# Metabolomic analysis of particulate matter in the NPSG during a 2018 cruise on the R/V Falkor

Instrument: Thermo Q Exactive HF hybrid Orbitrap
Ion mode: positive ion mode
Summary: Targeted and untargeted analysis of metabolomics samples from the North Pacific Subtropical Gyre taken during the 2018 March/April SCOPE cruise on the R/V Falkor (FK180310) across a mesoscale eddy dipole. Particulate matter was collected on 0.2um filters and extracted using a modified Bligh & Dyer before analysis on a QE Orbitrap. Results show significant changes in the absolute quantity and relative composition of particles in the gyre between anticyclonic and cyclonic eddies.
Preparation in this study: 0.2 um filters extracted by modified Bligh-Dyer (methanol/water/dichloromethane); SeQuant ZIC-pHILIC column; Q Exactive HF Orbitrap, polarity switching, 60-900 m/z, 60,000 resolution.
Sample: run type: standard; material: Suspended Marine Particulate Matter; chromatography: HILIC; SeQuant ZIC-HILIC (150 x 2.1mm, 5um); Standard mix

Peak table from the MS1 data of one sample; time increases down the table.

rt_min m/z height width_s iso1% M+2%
14.96 80.980 3.9e4 57 - -
14.96 411.989 3.7e4 21 - -
14.96 163.133 3.5e4 48 - -
14.96 128.107 3.5e4 11 - -
14.97 130.933 5.5e4 306 - -
14.97 99.041 4.3e4 56 - -
14.97 160.097 3.8e4 33 - -
14.99 93.041 3.9e4 44 - -
14.99 253.965 3.3e4 24 - -
15.00 187.108 6.8e4 32 - -
15.00 236.953 3.8e4 27 - -
15.02 190.956 1.2e5 286 - -
15.02 151.035 3.7e4 40 - -
15.03 220.118 3.5e4 38 - -
15.03 253.180 3.5e4 30 - -
15.05 83.039 4.3e4 38 - -
15.06 503.912 4.1e4 42 - -
15.06 168.102 4.1e4 62 - -
15.06 191.957 3.5e4 20 - -
15.08 144.102 6.1e4 23 - -
15.08 218.003 4.4e4 180 - -
15.08 244.024 3.8e4 5 - -
15.13 123.055 1.5e5 22 - -
15.13 142.086 3.7e4 12 - -
15.13 273.133 3.5e4 37 - -
15.14 255.097 7.9e4 28 - -
15.14 177.091 3.9e4 50 - -
15.14 149.082 3.4e4 32 - -
15.16 454.961 3.9e4 38 - -
15.16 136.076 3.8e4 25 - -
15.16 154.948 3.4e4 57 - -
15.17 244.191 4.0e4 32 - -
15.19 115.087 1.2e5 26 - -
15.19 196.093 6.3e4 17 - -
15.19 292.139 3.5e4 10 - -
15.22 64.016 4.5e4 44 - -
15.22 163.033 3.5e4 28 - -
15.23 70.066 1.1e5 38 - -
15.23 171.959 4.6e4 71 - -
15.23 142.048 4.2e4 20 - -
15.23 136.112 4.0e4 191 - -
15.28 168.596 5.9e4 22 - -
15.31 128.071 1.1e5 36 - -
15.31 269.175 3.5e4 46 - -
15.31 184.181 3.3e4 27 - -
15.32 145.097 5.9e4 24 - -
15.32 117.102 3.5e4 283 - -
15.34 146.081 4.8e4 91 - -
15.35 398.968 3.4e4 6 - -
15.37 226.103 5.4e4 22 - -
15.37 191.957 3.5e4 6 - -
15.38 95.050 1.0e5 15 - -
15.38 251.128 3.4e4 29 - -
15.40 247.166 7.4e4 73 - -
15.42 161.063 2.3e5 19 - -
15.42 207.097 4.2e4 17 - -
15.42 85.065 3.6e4 86 - -
15.42 107.050 3.5e4 17 - -
15.45 398.968 4.0e4 11 - -
15.45 122.547 3.7e4 15 - -
15.46 95.049 7.7e4 4 - -
15.46 165.064 5.6e4 54 - -
15.46 139.988 3.4e4 10 - -
15.46 502.915 3.4e4 10 - -
15.49 259.100 3.4e4 11 - -
15.51 341.196 3.7e4 19 - -
15.51 130.098 3.4e4 18 - -
15.52 173.117 3.8e4 98 - -
15.54 216.005 1.0e5 299 - -
15.55 244.154 4.3e4 289 - -
15.61 88.051 4.7e4 238 - -
15.61 98.069 3.7e4 22 - -
15.61 198.040 3.4e4 38 - -
15.64 234.185 5.3e4 22 - -
15.64 126.103 4.0e4 37 - -
15.64 151.035 3.5e4 22 - -
15.64 202.180 3.5e4 16 - -
15.66 140.997 6.8e4 43 - -
15.66 96.056 4.1e4 23 - -
15.66 112.062 3.8e4 11 - -
15.66 196.961 3.7e4 83 - -
15.67 116.988 1.1e5 87 - -
15.67 99.041 4.2e4 333 - -
15.67 290.196 4.0e4 56 - -
15.67 222.149 3.5e4 27 - -
15.67 244.191 3.5e4 326 - -
15.67 411.989 3.3e4 18 - -
15.69 95.050 9.6e4 12 - -
15.71 180.102 3.8e4 56 - -
15.71 273.133 3.4e4 30 - -
15.74 224.037 4.3e4 219 - -
15.74 185.154 3.7e4 45 - -
15.74 157.122 3.5e4 11 - -
15.74 139.988 3.4e4 32 - -
15.75 142.086 4.1e4 48 - -
15.75 112.084 3.4e4 16 - -
15.77 142.048 3.6e4 13 - -
15.77 192.954 3.6e4 22 - -
15.78 187.144 3.3e4 18 - -
15.80 258.134 3.7e4 64 - -
15.81 228.131 3.4e4 7 - -
15.81 160.097 3.4e4 169 - -
15.84 297.049 4.0e4 62 - -
15.84 184.181 3.5e4 40 - -
15.84 139.087 3.4e4 20 - -
15.86 197.995 4.0e4 170 - -
15.86 100.040 3.4e4 34 - -
15.87 277.110 2.3e5 18 - -
15.87 149.082 3.4e4 34 - -
15.89 171.066 2.0e5 24 18 -
15.89 160.012 1.8e5 340 - -
15.89 392.287 7.0e4 47 - -
15.90 501.914 6.2e4 254 52 -
15.90 117.055 6.0e4 15 - -
15.90 137.060 3.7e4 113 - -
15.90 83.050 3.6e4 136 - -
15.92 95.050 9.1e4 11 - -
15.92 285.170 4.5e4 156 - -
15.92 172.097 4.0e4 142 - -
15.92 178.123 3.5e4 58 - -
15.92 192.954 3.4e4 15 - -
15.93 269.175 3.3e4 15 - -
15.95 202.180 3.7e4 18 - -
15.98 240.998 8.1e4 276 - -
15.98 318.112 8.0e4 225 - -
15.98 176.025 7.4e4 393 - -
15.98 151.035 3.8e4 11 - -
15.98 207.102 3.6e4 7 - -
15.98 302.196 3.5e4 35 - -
15.98 253.180 3.5e4 12 - -
16.01 163.133 3.8e4 67 - -
16.03 64.016 3.6e4 5 - -
16.03 114.055 3.6e4 41 - -
16.04 98.069 4.0e4 19 - -
16.04 73.065 3.8e4 152 - -
16.04 105.066 3.4e4 46 - -
16.06 136.076 3.6e4 71 - -
16.06 98.097 3.6e4 59 - -
16.06 290.196 3.6e4 8 - -
16.06 83.086 3.4e4 16 - -
16.07 396.970 8.4e4 57 - -
16.07 156.983 7.8e4 287 - -
16.07 143.067 4.4e4 173 - -
16.07 83.039 3.9e4 11 - -
16.07 302.160 3.7e4 8 - -
16.09 314.997 1.3e5 233 - -
16.09 157.979 9.2e4 308 - -
16.09 647.883 3.3e4 29 - -
16.10 95.049 8.3e4 9 - -
16.10 213.160 5.1e4 49 - -
16.10 308.990 4.9e4 224 - -
16.10 73.077 4.3e4 55 - -
16.12 242.020 6.1e4 88 - -
16.12 165.064 5.5e4 9 - -
16.13 75.056 7.5e4 399 - -
16.13 187.144 3.4e4 10 - -
16.13 398.968 3.4e4 14 - -
16.15 167.067 7.0e4 246 - -
16.18 202.997 8.2e4 5 - -
16.19 200.042 1.1e5 236 - -
16.19 279.001 4.0e4 158 - -
16.19 328.978 3.8e4 80 - -
16.21 101.985 6.7e4 356 - -
16.24 95.049 8.9e4 5 - -
16.25 84.064 4.0e4 67 - -
16.30 83.086 3.4e4 15 - -
16.31 454.960 4.3e4 184 - -
16.33 95.049 7.7e4 7 - -
16.35 93.041 3.6e4 36 - -
16.35 152.107 3.4e4 28 - -
16.36 168.102 4.2e4 48 - -
16.38 172.152 3.9e4 115 - -
16.41 231.983 1.8e5 289 - -
16.47 95.050 9.5e4 15 - -
16.48 241.019 2.1e5 288 - -
16.48 171.959 4.7e4 193 - -
16.50 165.064 5.9e4 26 - -
16.54 232.984 5.0e4 268 - -
16.54 128.107 3.5e4 16 - -
16.54 258.134 3.4e4 12 - -
16.57 437.997 4.8e4 212 - -
16.57 100.040 3.4e4 98 - -
16.59 270.279 4.3e4 259 - -
16.60 95.546 4.1e4 89 - -
16.62 180.102 4.1e4 56 - -
16.62 108.081 3.4e4 46 - -
16.64 122.547 4.3e4 285 - -
16.65 177.091 3.8e4 88 - -
16.74 173.117 3.5e4 41 - -
16.77 122.968 4.0e4 11 - -
16.79 138.028 5.2e4 277 - -
16.79 142.048 4.4e4 284 - -
16.79 249.185 3.4e4 98 - -
16.80 84.081 1.3e5 22 - -
16.80 210.108 7.9e4 19 - -
16.82 502.915 4.4e4 140 - -
16.85 398.968 4.5e4 35 - -
16.86 114.055 3.3e4 12 - -
16.86 523.896 3.3e4 14 - -
16.91 234.185 1.2e5 5 - -
